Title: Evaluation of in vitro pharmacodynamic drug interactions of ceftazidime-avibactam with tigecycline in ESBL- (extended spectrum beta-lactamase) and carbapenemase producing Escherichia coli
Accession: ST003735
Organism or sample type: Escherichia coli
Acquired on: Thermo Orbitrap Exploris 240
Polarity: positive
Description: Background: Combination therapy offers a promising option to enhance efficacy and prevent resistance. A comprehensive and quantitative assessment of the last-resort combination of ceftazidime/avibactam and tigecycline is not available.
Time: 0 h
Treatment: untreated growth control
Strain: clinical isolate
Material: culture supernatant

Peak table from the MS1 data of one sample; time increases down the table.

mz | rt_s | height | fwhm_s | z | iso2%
72.0806 | 338 | 3.0e6 | 6 | - | -
596.3394 | 338 | 2.1e6 | 11 | 1 | -
589.3219 | 338 | 1.3e6 | 5 | 1 | -
118.0876 | 339 | 4.6e6 | 5 | 1 | -
215.1332 | 339 | 1.1e6 | 8 | - | -
182.0810 | 339 | 1.0e6 | 9 | - | -
644.3313 | 339 | 9.5e5 | 7 | 1 | -
344.1926 | 339 | 8.8e5 | 7 | - | -
237.0869 | 339 | 6.2e5 | 6 | - | -
521.2600 | 340 | 9.2e5 | 7 | - | -
408.2126 | 341 | 9.2e5 | 10 | 1 | -
118.1032 | 341 | 6.2e5 | 6 | - | -
379.2053 | 342 | 7.9e5 | 23 | - | -
216.1359 | 343 | 1.3e6 | 10 | - | -
227.1024 | 344 | 5.4e6 | 13 | 1 | -
452.2499 | 344 | 4.0e6 | 8 | 1 | -
488.3185 | 344 | 1.8e6 | 8 | 1 | -
358.1607 | 344 | 1.3e6 | 7 | - | -
297.1554 | 344 | 7.7e5 | 7 | - | -
70.0650 | 345 | 4.6e6 | 18 | - | -
378.2020 | 345 | 3.4e6 | 30 | - | -
255.1582 | 346 | 1.1e6 | 9 | - | -
454.2654 | 346 | 8.9e5 | 9 | 1 | -
74.0599 | 346 | 6.5e5 | 13 | - | -
377.1850 | 347 | 8.1e5 | 6 | - | -
118.1036 | 347 | 6.0e5 | 16 | - | -
314.2183 | 348 | 4.2e6 | 9 | 1 | -
592.3329 | 348 | 9.2e5 | 9 | 1 | -
70.0637 | 349 | 5.0e6 | 7 | 1 | -
215.1440 | 349 | 4.9e6 | 13 | - | -
215.1475 | 349 | 4.2e6 | 9 | - | -
546.3490 | 349 | 4.2e6 | 16 | 1 | -
431.2972 | 349 | 2.9e6 | 8 | 1 | -
215.0952 | 349 | 2.6e6 | 8 | - | -
319.2053 | 349 | 2.3e6 | 11 | - | -
577.2971 | 349 | 1.7e6 | 9 | 1 | -
215.1801 | 349 | 1.6e6 | 6 | 1 | -
118.0900 | 349 | 8.6e5 | 5 | - | -
150.0581 | 350 | 6.3e6 | 18 | - | -
237.1232 | 350 | 6.2e6 | 10 | 1 | -
329.1340 | 350 | 1.9e6 | 15 | 1 | -
543.2655 | 350 | 1.0e6 | 6 | 1 | -
320.1633 | 350 | 6.1e5 | 8 | - | -
216.1358 | 351 | 7.3e6 | 9 | 1 | -
356.1578 | 351 | 1.6e6 | 6 | - | -
169.1333 | 351 | 1.4e6 | 8 | - | -
340.1839 | 351 | 1.0e6 | 8 | - | -
228.4166 | 351 | 8.6e5 | 13 | - | -
441.2340 | 352 | 2.4e6 | 18 | 1 | -
329.1491 | 352 | 1.4e6 | 13 | 1 | -
136.0750 | 352 | 6.4e5 | 6 | - | -
374.2282 | 353 | 4.4e6 | 6 | 1 | -
588.3593 | 353 | 1.8e6 | 7 | 1 | -
215.1528 | 353 | 1.4e6 | 11 | - | -
603.3703 | 353 | 7.9e5 | 8 | - | -
141.0657 | 354 | 2.7e6 | 8 | - | -
447.2234 | 354 | 1.4e6 | 6 | 1 | -
348.2026 | 354 | 1.0e6 | 6 | - | -
574.3438 | 355 | 1.8e6 | 9 | - | -
500.2232 | 355 | 1.6e6 | 7 | 1 | -
502.3231 | 355 | 1.5e6 | 6 | 1 | -
611.3753 | 355 | 1.2e6 | 9 | - | -
273.1555 | 355 | 9.0e5 | 16 | - | -
500.3073 | 356 | 2.6e6 | 7 | 1 | -
566.3174 | 356 | 2.0e6 | 6 | 1 | -
288.1914 | 356 | 1.5e6 | 10 | - | -
472.2844 | 356 | 1.3e6 | 20 | - | -
136.0756 | 356 | 1.1e6 | 6 | - | -
617.3859 | 356 | 9.9e5 | 6 | 1 | -
352.1864 | 356 | 9.1e5 | 7 | - | -
308.1578 | 356 | 7.7e5 | 7 | - | -
512.2711 | 356 | 6.6e5 | 5 | - | -
495.2808 | 357 | 3.6e6 | 6 | 1 | -
302.1496 | 357 | 1.7e6 | 6 | 1 | -
182.0810 | 357 | 1.5e6 | 11 | - | -
559.3441 | 357 | 7.0e5 | 6 | - | -
427.2548 | 357 | 6.1e5 | 10 | - | -
554.3174 | 357 | 5.9e5 | 5 | - | -
488.3074 | 358 | 3.7e6 | 6 | 1 | -
152.0539 | 358 | 3.6e6 | 5 | - | -
274.1759 | 358 | 3.2e6 | 7 | 1 | -
76.0755 | 358 | 1.5e6 | 9 | - | -
630.3159 | 358 | 1.4e6 | 6 | 1 | -
497.2599 | 358 | 1.1e6 | 8 | 1 | -
144.1018 | 358 | 1.0e6 | 11 | - | -
312.1316 | 358 | 6.2e5 | 6 | - | -
397.2442 | 359 | 2.6e6 | 13 | 1 | -
61.0105 | 359 | 9.2e5 | 4 | - | -
213.1597 | 359 | 7.3e5 | 9 | - | -
370.1735 | 359 | 6.5e5 | 18 | - | -
217.0970 | 359 | 6.1e5 | 7 | - | -
357.2129 | 359 | 4.8e6 | 8 | 1 | -
72.0806 | 359 | 2.6e6 | 23 | - | -
131.1177 | 359 | 2.0e6 | 10 | 1 | -
355.1608 | 359 | 9.2e5 | 7 | - | -
150.0536 | 359 | 9.2e5 | 3 | - | -
395.1689 | 359 | 6.2e5 | 9 | - | -
473.2058 | 359 | 6.0e5 | 8 | - | -
156.0719 | 360 | 4.8e6 | 5 | - | -
578.3209 | 360 | 3.2e6 | 7 | 1 | -
543.3131 | 360 | 1.6e6 | 9 | 1 | -
344.1450 | 360 | 8.7e5 | 7 | - | -
150.0541 | 360 | 8.6e5 | 3 | - | -
603.3161 | 360 | 8.3e5 | 7 | - | -
350.1590 | 360 | 7.5e5 | 5 | - | -
706.3789 | 360 | 7.3e5 | 7 | - | -
247.0575 | 360 | 6.7e5 | 7 | - | -
350.1874 | 360 | 6.3e5 | 9 | - | -
379.1951 | 360 | 5.8e5 | 10 | - | -
248.1105 | 361 | 1.6e6 | 7 | - | -
643.3475 | 361 | 1.0e6 | 7 | - | -
681.3838 | 361 | 9.4e5 | 7 | 1 | -
152.0622 | 361 | 9.2e5 | 7 | - | -
493.2145 | 361 | 6.3e5 | 4 | - | -
699.3403 | 362 | 6.4e6 | 6 | 1 | 6
173.1283 | 362 | 5.7e6 | 8 | 1 | -
471.2921 | 362 | 2.5e6 | 6 | 1 | 10
721.3223 | 362 | 2.3e6 | 7 | 1 | 14
358.1606 | 362 | 1.7e6 | 8 | 1 | -
248.1074 | 362 | 1.4e6 | 7 | - | -
606.3156 | 362 | 7.3e5 | 9 | - | -
61.7781 | 362 | 6.8e5 | 7 | - | -
66.2535 | 362 | 5.9e5 | 5 | - | -
376.1535 | 363 | 1.1e6 | 7 | - | -
737.2962 | 363 | 1.0e6 | 7 | 1 | -
552.2514 | 364 | 6.1e6 | 6 | 1 | 8
372.1560 | 364 | 5.8e6 | 9 | 1 | -
471.2808 | 364 | 5.3e6 | 21 | - | -
511.2869 | 364 | 3.3e6 | 10 | 1 | 13
655.3144 | 364 | 2.9e6 | 5 | 1 | -
532.2793 | 364 | 2.3e6 | 7 | 1 | 12
150.0543 | 364 | 2.3e6 | 10 | - | -
150.0538 | 364 | 1.9e6 | 6 | - | -
157.0969 | 364 | 1.1e6 | 15 | - | -
628.3000 | 364 | 8.4e5 | 8 | 1 | -
150.0324 | 364 | 6.2e5 | 13 | - | -
520.2793 | 365 | 5.4e6 | 7 | 1 | -
378.2020 | 365 | 4.2e6 | 9 | 1 | -
328.1297 | 365 | 2.6e6 | 6 | - | -
138.0548 | 365 | 1.9e6 | 9 | - | -
575.3215 | 365 | 1.7e6 | 8 | 1 | -
677.2962 | 365 | 1.7e6 | 6 | 1 | -
129.1021 | 365 | 9.0e5 | 17 | - | -
611.2883 | 365 | 8.2e5 | 4 | - | -
424.2187 | 365 | 7.4e5 | 6 | - | -
134.0310 | 365 | 6.7e5 | 9 | - | -
445.2652 | 365 | 6.3e5 | 8 | - | -
212.1392 | 365 | 6.2e5 | 4 | - | -
403.2548 | 365 | 6.2e5 | 8 | - | -
591.3161 | 366 | 5.8e6 | 5 | 1 | -
344.1037 | 366 | 4.1e6 | 5 | 1 | 9
657.3242 | 366 | 1.6e6 | 7 | - | -
109.0631 | 366 | 8.9e5 | 11 | - | -
519.2555 | 366 | 8.5e5 | 10 | 1 | -
531.2955 | 366 | 8.5e5 | 5 | - | -
330.2020 | 367 | 4.5e6 | 6 | 1 | -
102.0548 | 367 | 3.7e6 | 11 | - | -
61.0105 | 367 | 2.6e6 | 9 | - | -
151.0575 | 367 | 2.3e6 | 12 | - | -
400.1862 | 367 | 1.6e6 | 7 | - | -
151.0551 | 367 | 1.3e6 | 11 | - | -
316.1975 | 367 | 1.0e6 | 8 | - | -
613.2978 | 367 | 9.4e5 | 6 | - | -
286.1629 | 367 | 8.8e5 | 7 | - | -
87.0261 | 367 | 8.0e5 | 14 | - | -
508.2794 | 367 | 7.1e5 | 7 | - | -
211.1439 | 368 | 2.7e6 | 7 | 1 | -
183.1490 | 368 | 2.0e6 | 7 | - | -
138.0484 | 368 | 1.8e6 | 11 | - | -
251.1136 | 368 | 1.5e6 | 10 | - | -
505.2764 | 368 | 1.3e6 | 7 | 1 | -
245.1494 | 368 | 1.2e6 | 8 | - | -
663.3704 | 368 | 1.2e6 | 5 | 1 | -
615.3703 | 368 | 8.5e5 | 5 | - | -
302.2071 | 368 | 6.4e5 | 19 | - | -
511.2192 | 368 | 6.2e5 | 11 | - | -
151.0645 | 368 | 6.1e5 | 11 | - | -
308.1577 | 369 | 5.7e6 | 7 | 1 | -
470.2968 | 369 | 3.1e6 | 7 | 1 | -
593.3258 | 369 | 2.8e6 | 5 | 1 | -
287.1732 | 369 | 2.5e6 | 6 | - | -
500.3074 | 369 | 2.1e6 | 8 | 1 | -
645.3806 | 369 | 2.1e6 | 7 | 1 | -
667.3771 | 369 | 1.5e6 | 9 | 1 | -
511.3231 | 369 | 1.3e6 | 6 | 1 | -
481.2052 | 369 | 8.6e5 | 9 | - | -
609.3003 | 369 | 7.2e5 | 5 | - | -
71.5445 | 369 | 6.7e5 | 6 | - | -
728.4176 | 369 | 6.2e5 | 6 | - | -
491.2499 | 370 | 2.6e6 | 7 | 1 | -
150.0623 | 370 | 1.7e6 | 7 | - | -
556.3334 | 370 | 1.2e6 | 9 | 1 | -
320.1966 | 370 | 9.0e5 | 10 | 1 | -
348.2027 | 371 | 6.8e6 | 13 | 1 | -
527.2817 | 371 | 2.1e6 | 7 | 1 | -
352.1864 | 371 | 1.6e6 | 7 | 1 | -
465.2314 | 371 | 8.2e5 | 10 | - | -
483.2921 | 371 | 6.1e5 | 17 | - | -
400.2188 | 372 | 2.6e6 | 13 | - | -
457.2653 | 372 | 2.2e6 | 15 | 1 | -
